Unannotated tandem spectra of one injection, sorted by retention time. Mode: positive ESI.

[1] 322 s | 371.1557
371.1609 100
358.0016 31
288.9812 25
338.9962 25
298.9897 22
348.0054 21
177.0469 20
286.9931 20
369.0145 18
278.0677 18
302.1078 17
313.9496 17
221.1321 16
132.9607 15
301.9993 15
340.9911 15
348.2025 15
355.0606 15
368.1357 15
217.0758 14
303.0226 14
335.1895 14
127.1174 14
251.0616 14
329.7144 14
334.2325 12
187.0244 12
247.9333 12

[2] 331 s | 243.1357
243.1354 100
216.0462 8
219.0486 8
176.9864 7
227.1499 6
131.1192 5
192.9254 5
193.0576 5
226.2193 5
178.0166 4

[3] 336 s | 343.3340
282.2809 100
343.3310 71
326.3074 18
283.2865 16
323.1168 14
214.1651 13
341.1917 12
115.0943 11
125.0790 11
341.2609 11
179.1490 11
308.9919 11
281.1723 10
321.9302 10
323.0236 10
230.9078 9
280.2567 9
259.0598 9
294.0256 9
341.3339 8
250.0929 7
252.9730 7
305.0490 7
291.1985 7
282.2295 6
324.0044 6
341.1341 6
279.0961 6

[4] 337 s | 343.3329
343.3340 100
282.2820 66
283.2802 17
341.2061 15
326.3064 14
292.0602 12
247.0561 11
95.0836 9
331.3921 8
109.0447 8
250.9242 8
285.1246 8
311.7617 8
341.1857 7
215.0905 7
192.1674 6
218.0387 6
266.0892 6
313.1344 6
225.0371 6
190.0915 5
340.9791 5
341.2535 5
233.0686 5
309.0399 5
325.2534 5
227.9148 4

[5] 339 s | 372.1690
349.0017 100
269.9375 65
339.9988 62
369.0251 51
256.0878 47
288.9802 44
284.2659 42
308.7297 42
339.0083 40
157.1036 39
348.7341 39
298.6945 38
338.7009 35
295.0661 34
118.0023 33
237.1666 33
258.8734 33
350.0035 32
350.9770 32
195.0374 30
370.3091 30
327.9619 28
222.0840 27

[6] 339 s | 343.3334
343.3359 100
282.2788 56
283.2837 31
326.3075 12
341.2685 10
312.0499 10
297.1181 8
193.8779 7
284.2090 7
289.7796 7
98.9747 6
284.2693 6
299.2049 6
95.0148 6
298.9287 6
242.9373 6
327.2686 6
341.3292 5
88.0741 5
314.1638 5
132.0446 5
323.1935 5
137.0996 5
265.9422 5
154.9356 4
285.1455 4
301.1903 4
307.1927 4

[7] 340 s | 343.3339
282.2804 100
343.3322 84
326.3022 23
341.2598 12
323.2237 12
224.9293 11
265.2282 10
305.9591 10
251.1187 9
323.1769 9
336.6853 9
327.2658 8
230.9396 8
259.1906 8
324.1003 8
325.0338 8
234.0153 8
165.1252 7
327.2922 7
291.2353 7
302.1621 7
329.1572 7
323.0854 7
327.2250 7
326.3456 6
326.6700 6
79.0456 6
263.0765 6

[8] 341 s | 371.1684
371.1656 100
358.0048 26
349.0048 22
307.9916 16
328.2077 14
318.0018 13
338.7384 13
342.1881 13
289.2393 12
100.9726 11
313.8675 11
346.2592 11
349.1718 11
149.9497 10
328.9322 10
337.0928 10
291.8694 9
328.6608 9
250.9634 9
339.0013 8
348.0048 8
288.8605 7
314.8853 7
326.0067 7
340.3886 7
121.0648 7
222.9595 7
248.0136 7

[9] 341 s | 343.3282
282.2778 100
343.3319 74
283.2856 20
326.3146 14
323.2030 12
326.2958 9
329.0745 9
341.2146 9
277.8508 9
282.0052 8
333.0775 8
256.0287 8
241.2037 7
247.2409 7
105.1010 7
283.0826 7
341.2695 7
195.0409 6
307.0041 6
223.1314 5
177.0084 5

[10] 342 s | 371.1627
371.1624 100
349.0107 17
360.0164 13
355.0212 10
242.9323 9
247.9307 8
338.9939 8
160.1154 8
263.9048 8
339.7695 8
298.9908 7
313.9425 7
328.7427 7
259.0004 7
312.6909 7
350.0007 7
95.0200 7
293.8150 7
329.0056 7
344.2365 7
348.0030 7
215.1333 6
303.9683 6
338.7654 6
361.2913 6
329.9948 6
247.0845 6
275.9472 6

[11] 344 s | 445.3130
445.3088 100
419.1815 30
437.1833 19
420.1671 10
442.1899 10
335.1737 9
410.1660 9
421.1818 9
175.1129 9
297.0258 9
349.0452 9
120.9654 8
268.1006 8
335.9372 8
408.2633 8
239.0208 7
273.9867 7
279.0107 7
402.1775 7
439.8257 7
341.2023 7
399.6740 7
401.1801 7
337.0737 6
365.1380 6
367.1782 6
401.1552 6
423.1705 6

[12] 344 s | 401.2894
401.2879 100
282.2803 39
399.3042 20
283.2820 11
100.0767 11
151.0044 10
277.0007 10
193.9531 10
126.0253 10
257.2094 10
268.9276 9
330.1026 9
387.6687 9
356.9961 8
376.0225 8
379.1827 8
399.7314 8
157.1018 8
268.1138 8
274.9296 8
353.9307 7
379.2925 7
161.1334 7
179.9744 7
295.0026 7
368.0042 7
379.2123 6
379.9051 6

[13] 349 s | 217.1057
217.1052 100
193.0027 11
128.9834 7
148.9016 6
151.9350 6
195.9952 5
170.0690 5

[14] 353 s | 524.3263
524.3250 100
307.2538 21
521.8185 16
521.3165 12
177.0584 10
264.7093 10
404.9709 10
133.1433 9
291.2014 9
492.0341 9
452.1997 9
111.0982 9
245.2385 9
309.6692 9
311.9612 8
465.1136 8
285.1379 8
308.3015 8
249.1373 7
308.2647 7
517.2288 7
133.0859 7
433.2054 7
489.3501 7
136.1043 6
184.0737 6
434.6536 6
476.1373 6

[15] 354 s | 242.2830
242.2869 100
220.1454 14
183.0958 9
201.0898 8
149.1296 7

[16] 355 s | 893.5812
893.5807 100
442.1221 7
744.0485 6
254.9273 5
776.6358 5
387.0131 5
475.1231 5
98.1020 4
889.6345 4
133.0293 3
579.2227 3
667.3577 3
455.2833 3
603.0370 3
749.3317 3
243.1209 3
510.1672 3
516.3315 3
582.8110 3
682.1135 3
890.9205 3
341.9158 3
748.4465 3
343.1032 3
476.1397 3
352.9167 3
684.0594 3
710.3490 3

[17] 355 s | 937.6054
937.6032 100
573.3793 10
923.3724 8
469.5111 8
603.3196 8
824.5191 8
868.1556 8
482.4966 8
807.0515 8
291.1256 7
319.2018 7
325.3154 7
838.9833 7
259.0302 7
469.9147 7
335.0567 7
209.0929 6
350.8717 6
563.2264 6
531.0062 6
707.1643 6
383.0465 6
407.3251 6
732.4494 6
862.3836 6
874.2428 6
307.2771 5
725.4055 5

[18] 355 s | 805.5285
805.5284 100
801.4865 7
286.9451 7
671.7146 6
469.2756 5
466.0854 5
477.8795 5
798.7953 4
194.9249 4
433.1975 4
633.7799 4
742.4727 4
336.2961 4
482.1848 4
724.7227 4
766.1694 4
801.5381 4
608.3746 4
644.4138 4
758.2032 4
235.0960 4
369.0826 4
663.0514 4
757.7943 3
131.0847 3
177.0350 3
266.9149 3
372.1110 3

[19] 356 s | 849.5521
849.5598 100
846.6151 7
741.0305 6
757.6556 5
669.8817 5
687.0294 5
365.2021 4
319.6904 4
323.0722 4
332.8198 4
725.0672 4
667.4011 4
207.0184 4
289.9482 4
416.1660 4
718.0867 4
754.5771 4
705.4501 4
714.5948 4
239.0426 4
629.1475 4
763.1581 4
788.7339 4
846.3844 4
327.9691 3
384.9318 3
521.2543 3
647.4088 3

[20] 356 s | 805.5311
805.5325 100
466.2504 6
801.5068 6
385.1939 5
738.4202 5
172.1331 5
417.1524 5
551.3785 5
468.3021 4
571.0029 4
735.2554 4
690.0664 4
214.9413 4
469.2468 4
549.0576 4
801.5834 4
743.0197 4
774.7545 4
270.8768 3
407.1223 3
693.2963 3
779.3141 3
791.5032 3
644.0183 3
209.1429 3
595.2753 3
667.4686 3
692.4481 3

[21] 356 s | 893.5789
893.5800 100
605.1725 8
587.7309 7
890.5735 7
623.0557 7
421.1266 6
800.4402 6
882.7507 6
719.9328 6
599.6926 6
866.5184 5
199.0961 5
226.9818 5
596.3751 5
689.3286 5
741.3657 5
765.8848 5
869.5856 5
880.4077 5
891.1121 5
299.1656 5
649.2368 5
677.1252 5
832.9072 5
891.6393 5
565.3044 4
749.3870 4
813.5215 4

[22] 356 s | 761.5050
761.5102 100
486.8257 11
575.2097 11
433.3141 10
569.6499 9
158.9180 8
371.9656 8
591.2552 8
595.0308 8
722.6234 8
740.9290 8
309.2135 7
567.9186 7
701.1321 7
681.4517 7
413.3105 7
535.1129 7
582.0034 7
687.2124 7
732.4316 7
637.9860 6
678.0568 6
759.3277 6
507.3695 6
603.0110 6
725.1830 6
737.0031 6
758.3657 6

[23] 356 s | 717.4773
717.4783 100
325.3214 9
660.0475 9
242.1637 8
248.9207 8
121.1250 8
698.7658 8
462.2189 7
704.3535 7
715.5242 7
426.3297 7
476.0028 7
675.0542 7
525.1780 6
661.0201 6
712.8948 6
647.1479 6
235.1330 6
377.1998 6
455.3733 6
566.3967 6
568.3052 6
609.1121 6
688.4544 6
113.1060 5
304.0843 5
337.2008 5
605.3091 5

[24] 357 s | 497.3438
497.3447 100
353.6931 7
379.1589 7
148.8811 7
243.0322 7
494.2876 7
495.3234 7
495.7943 7
429.0889 6
139.1133 6
236.1597 6
155.1011 6
187.1117 6
414.9499 6
486.9275 6
153.0612 6
307.2684 6
462.1032 6
474.1417 6
323.9184 5
494.3216 5
245.1416 5
453.3016 5
476.2821 5
268.1377 5
301.0172 5
368.3298 5
389.0218 5

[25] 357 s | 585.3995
585.3945 100
582.3726 12
468.2146 11
137.1072 11
214.0560 11
540.5907 11
89.0574 9
526.0607 9
382.1699 9
407.1310 9
419.2193 9
331.9487 8
553.2300 8
400.1770 8
559.3306 8
564.8132 8
583.3651 8
108.0257 7
227.1182 7
415.1801 7
471.2430 7
351.2444 7
571.8088 7
198.0804 6
315.1930 6
326.2882 6
455.0384 6
525.3209 6

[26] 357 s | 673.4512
673.4564 100
152.1096 13
309.0693 11
170.1171 10
458.2997 10
632.2185 10
670.4195 10
568.6450 9
369.0031 8
624.6673 8
213.2169 8
305.1796 8
366.0133 8
448.6657 8
480.0075 8
622.0292 8
151.0753 8
538.3115 8
544.1835 8
634.4055 7
181.0506 7
310.2254 7
661.4343 7
671.2029 7
333.2218 7
366.2027 7
401.8407 7
443.1280 7

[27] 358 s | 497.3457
497.3459 100
451.2028 17
466.8319 14
133.0961 12
433.2030 12
495.3990 12
97.1000 10
144.0787 10
415.4972 10
415.1765 9
351.1896 9
454.0093 9
389.2269 8
433.4411 8
340.0138 8
476.2072 8
241.0733 8
287.0702 8
307.2607 8
494.2581 8
217.1687 7
347.3137 7
448.2082 7
194.0448 7
479.1292 7
494.2900 7
416.2791 7
235.9547 6

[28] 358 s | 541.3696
541.3696 100
539.3146 16
524.2879 10
166.0875 10
371.2464 10
524.3362 9
145.1034 9
133.0851 8
332.1863 8
419.2433 8
475.1878 8
131.0761 8
207.0560 8
435.1563 8
461.2334 8
497.0143 8
324.0088 7
396.8057 7
415.1605 7
504.3749 7
347.2122 7
406.9665 7
438.8853 7
507.3614 7
518.9694 7
525.2786 7
423.0777 7
125.1285 7

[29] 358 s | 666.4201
666.4156 100
663.3935 11
622.0159 11
663.9468 10
664.4141 10
233.0645 9
583.6212 9
374.8144 9
185.0912 8
367.2363 8
401.0441 8
369.1993 8
347.1484 7
425.4464 7
203.1407 7
313.1879 7
313.2764 7
388.0554 7
316.2245 7
482.1837 7
591.1434 6
607.3456 6
177.1208 6
301.1023 6
211.0691 6
242.2915 6
289.0537 6
365.1530 6

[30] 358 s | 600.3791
600.3762 100
109.0774 7
593.4573 7
221.1351 6
423.7090 6
89.0595 6
199.1319 6
490.1731 5
574.3375 5
544.2136 5
114.1346 5
203.0812 5
512.1867 5
597.3526 5
598.7061 5
241.0501 4
514.2895 4
559.2410 4
144.0240 4
433.1917 4
506.1866 4
151.1159 4
379.1617 4
450.5115 4
494.8910 4
121.1036 4
145.1011 4
329.9212 4

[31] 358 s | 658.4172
658.4162 100
120.0816 50
333.2151 45
432.2887 29
361.2156 16
219.1513 12
486.3344 10
531.3704 9
630.4258 9
560.3541 9
174.1222 8
433.2831 8
121.0886 6
313.2114 6
461.2538 6
133.0839 6
656.3964 6
334.2211 5
460.2708 5
514.3152 5
247.1432 5
625.0756 5
361.2636 5
272.1941 5
559.3519 5
270.0734 5
298.2292 4
349.1980 4

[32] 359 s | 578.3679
578.3655 100
392.6572 10
567.8775 10
193.0814 9
415.2443 9
575.3524 9
220.9904 8
534.5639 8
560.3024 8
576.3682 8
283.1782 7
431.8122 7
351.0373 7
197.0394 7
222.9649 7
316.2257 7
322.1375 7
353.1826 7
568.8893 6
97.0966 6
277.1382 6
287.1382 6
454.0591 6
539.0281 6
567.8453 6
295.1526 6
366.1230 6
538.1241 6

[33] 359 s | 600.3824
600.3781 100
177.1131 14
597.8763 9
597.3670 8
153.0836 6
233.0726 6
146.0731 5
221.0615 5
243.1515 5
598.6979 5
277.1486 5
542.8535 5
588.9920 5
263.1578 4
182.1213 4
124.0831 4
155.0999 4
597.1340 4
133.0844 4
96.0467 4
441.1255 3
559.2346 3
578.3264 3
223.1647 3
287.1284 3
433.1922 3
526.1575 3
598.8752 3

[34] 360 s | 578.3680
578.3704 100
133.0857 25
199.1226 17
575.8425 17
89.0582 15
500.5807 8
431.8981 7
476.7915 7
483.7876 7
349.6980 6
316.7285 6
420.2257 6
556.6301 6
525.3094 5
227.2030 5
544.5538 5
553.1249 5
336.2124 5
496.8726 5
513.2009 5
417.1166 4
464.5534 4
486.1823 4
85.0976 4
157.0851 4
330.2355 4
435.0977 4
508.9875 4

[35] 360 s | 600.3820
600.3806 100
597.3738 12
89.0609 10
287.0936 9
559.2564 9
451.1937 8
287.6839 8
349.1947 8
262.7055 8
199.1194 8
521.2038 8
177.1110 7
243.1498 7
338.2394 7
460.0529 7
87.0446 7
188.1069 6
133.0844 6
298.1599 6
483.2771 6
585.1035 6
464.7438 6
265.1861 6
436.3261 6
86.1006 5
99.1159 5
277.0950 5
203.0850 5

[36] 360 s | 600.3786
600.3767 100
133.0851 12
89.0600 11
598.4014 8
99.1165 7
397.1490 6
177.1071 6
80.0544 5
385.1649 5
484.2952 5
241.1714 5
137.1361 4
203.1873 4
348.2177 4
452.5349 4
476.9843 4
142.1190 4
288.9316 4
405.4774 4
516.8307 4
598.7107 4
356.2203 4
443.2092 4
146.0946 4
290.1731 4
257.2474 4
542.3289 4
558.0060 4

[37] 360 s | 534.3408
534.3394 100
133.0859 11
89.0595 8
531.8510 8
494.2830 8
188.1023 7
507.3583 7
133.1048 7
532.2075 6
431.1820 6
397.1255 6
237.0713 5
468.9182 5
528.0000 5
532.3621 5
177.1091 5
480.1613 5
155.0964 4
175.0975 4
290.0216 4
335.0060 4
359.1831 4
501.3506 4
197.1185 4
327.1868 4
448.8415 4
261.1197 4
319.1838 4

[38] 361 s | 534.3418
534.3395 100
89.0581 13
177.1123 11
133.0862 9
227.2025 9
232.1356 7
378.3478 6
461.7618 6
229.2052 5
531.8459 5
463.1567 5
531.9265 5
242.2780 4
475.6651 4
193.1669 4
254.1241 4
102.0688 4
155.0891 4
510.7428 4
259.0841 4
343.2252 4
405.1758 4
487.2063 4
339.2061 4
180.9749 4
234.9401 4
151.1109 4
531.3388 4

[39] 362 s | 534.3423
534.3390 100
89.0551 11
155.1003 10
177.1124 9
164.1103 8
519.4224 8
532.8322 8
146.1001 8
221.1324 7
359.7055 6
315.1783 6
531.8771 6
531.6420 5
99.1187 5
378.3517 5
495.0687 5
367.2085 5
159.0239 5
190.1174 5
348.8191 5
254.1490 4
504.8187 4
531.7917 4
86.1054 4
117.0938 4
444.1548 4
490.1155 4
532.6856 4

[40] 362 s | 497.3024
497.3020 100
227.2013 31
494.2959 24
282.2773 22
177.1161 18
495.2953 12
481.3707 10
99.1128 10
340.7012 10
476.2754 10
434.1918 9
456.4138 9
488.9787 9
89.0608 9
176.1133 9
343.3349 8
455.3983 8
174.0346 8
425.2326 8
492.5731 8
460.3765 7
442.4131 7
174.1091 6
213.1484 6
219.1084 6
173.0237 6
446.2881 6
451.2007 6

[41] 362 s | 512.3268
512.3210 100
509.3112 22
177.1093 13
133.0823 11
227.2040 11
509.2177 10
221.1428 10
81.0712 8
509.8156 8
166.0826 8
163.0408 7
450.1723 6
250.9550 6
378.1858 6
490.0140 6
251.0773 6
408.1988 5
223.2185 5
452.1972 5
501.8327 5
86.1009 5
101.0338 5
229.1988 5
300.1344 5
510.3553 5
212.0313 4
257.2511 4
261.1303 4

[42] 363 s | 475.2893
475.2899 100
227.2018 13
472.2882 12
133.0860 8
472.7751 8
177.1116 6
166.1008 6
473.2672 5
473.3486 5
472.1859 5
83.0524 5
457.2520 4
192.1004 4
91.0723 4
322.6844 4
389.1805 4
144.0784 4
281.0346 4
327.1955 4
451.2041 3
456.3595 3
89.0567 3
97.0979 3
98.0944 3
223.1105 3
354.7152 3
356.2993 3
234.1087 3

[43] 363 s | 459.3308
459.3312 100
433.1895 17
456.2072 8
415.2021 8
451.2000 8
217.1627 7
177.1130 7
429.1933 7
379.1789 6
252.1470 6
178.0717 6
439.2242 6
276.9950 5
416.0252 5
439.7075 5
369.7083 5
457.2615 5
193.0827 4
425.3521 4
397.1870 4
413.4985 4
434.1868 4
89.0608 4
120.0896 4
166.0849 4
415.1732 4
302.1519 4
290.1908 4

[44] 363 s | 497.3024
497.3042 100
89.0605 26
282.2793 24
131.0810 12
415.1880 11
228.2056 10
343.3397 10
133.0874 9
210.1261 9
262.0104 8
461.3036 7
166.0902 7
258.1484 7
495.5867 7
343.3086 7
494.2989 6
124.0814 6
331.1844 6
440.4915 6
117.0936 5
163.0288 5
385.1757 5
109.0968 5
227.1969 5
278.0140 5
486.2054 5
134.0840 5
182.0853 5

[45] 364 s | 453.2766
453.2753 100
227.1995 21
450.2678 16
422.4677 6
239.1461 6
133.0885 6
385.1843 5
124.0882 5
433.1842 5
362.7202 5
89.0635 5
177.1093 4
199.2156 4
254.0608 4
231.1314 4
372.1314 4
450.7722 4
383.0441 4
383.1332 4
393.3356 3
409.3173 3
451.3318 3
113.0232 3
157.8984 3
277.1519 3
361.0252 3
406.0085 3
421.0973 3

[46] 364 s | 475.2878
475.2888 100
227.1993 21
133.0740 16
473.3540 15
282.6937 14
473.3120 12
190.1228 11
461.7726 9
463.0306 9
389.2089 9
303.0558 8
433.1966 8
130.9988 8
233.1498 8
304.1591 8
337.0267 8
399.1766 8
455.2976 8
472.1779 8
459.3026 7
228.2053 7
364.0648 7
473.2528 7
454.2758 7
193.1834 7
227.1255 7
227.1727 7
233.0764 7

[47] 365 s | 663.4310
663.4283 100
661.4678 4
388.0443 4
225.1047 3
385.1466 3
601.3232 3
655.1425 3
521.1274 3
588.2166 3
485.4283 2
316.2141 2
661.4104 2
184.0728 2
209.0619 2
437.9174 2
252.0876 2
463.2767 2
133.0840 2
610.0472 2
153.9333 2
228.0199 2
203.0401 2
325.1151 2
336.3470 2
602.3047 2
177.1139 2
189.0433 2
227.1284 2

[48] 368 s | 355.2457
355.2476 100
331.2873 11
89.0430 9
147.0881 9
307.1643 8
311.9447 8
127.0142 6
133.0983 6
330.0459 6
113.0656 6
169.0336 6
269.0239 6
342.0676 6
77.0047 6
123.0223 6
282.3007 5
263.9966 5
288.9040 5
315.2731 5
353.2682 5
269.1317 4

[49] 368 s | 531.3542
531.3509 100
529.3214 9
121.0702 6
529.3704 5
445.0825 4
177.1157 4
513.3185 4
389.7817 4
289.1769 3
143.1008 3
318.9465 3
167.1066 3
513.2739 3
523.3449 3
199.1354 3
378.3511 3
85.0860 2
133.0858 2
315.1828 2
354.3292 2
203.0468 2
526.3588 2
145.0211 2
188.1080 2
523.2708 2
102.0663 2
470.1534 2
302.9659 2

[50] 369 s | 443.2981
443.2979 100
441.2649 13
441.7772 7
441.3238 4
177.1102 3
281.2573 2
385.1808 2
225.0258 2
434.1812 1
282.2811 1
338.2307 1
294.0780 1
390.0718 1
243.1208 1
178.0613 1
271.1660 1
397.0946 1
115.0740 1
188.0954 1
256.9422 1
395.0293 1
396.1909 1
99.0813 1
320.8702 1
386.1869 1
387.2350 1
413.2609 1
425.1416 1

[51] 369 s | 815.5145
815.5147 100
729.3979 11
812.4985 5
454.1807 4
628.6267 4
133.0853 3
672.2484 3
730.4009 3
364.9807 3
339.8693 3
436.9866 3
731.4164 3
442.7262 3
634.9523 3
348.2274 2
350.7202 2
575.0228 2
613.1606 2
535.0482 2
449.2412 2
465.2548 2
335.1310 2
432.2183 2
751.0112 2
295.0218 2
508.8662 2
681.4048 2
697.8910 2
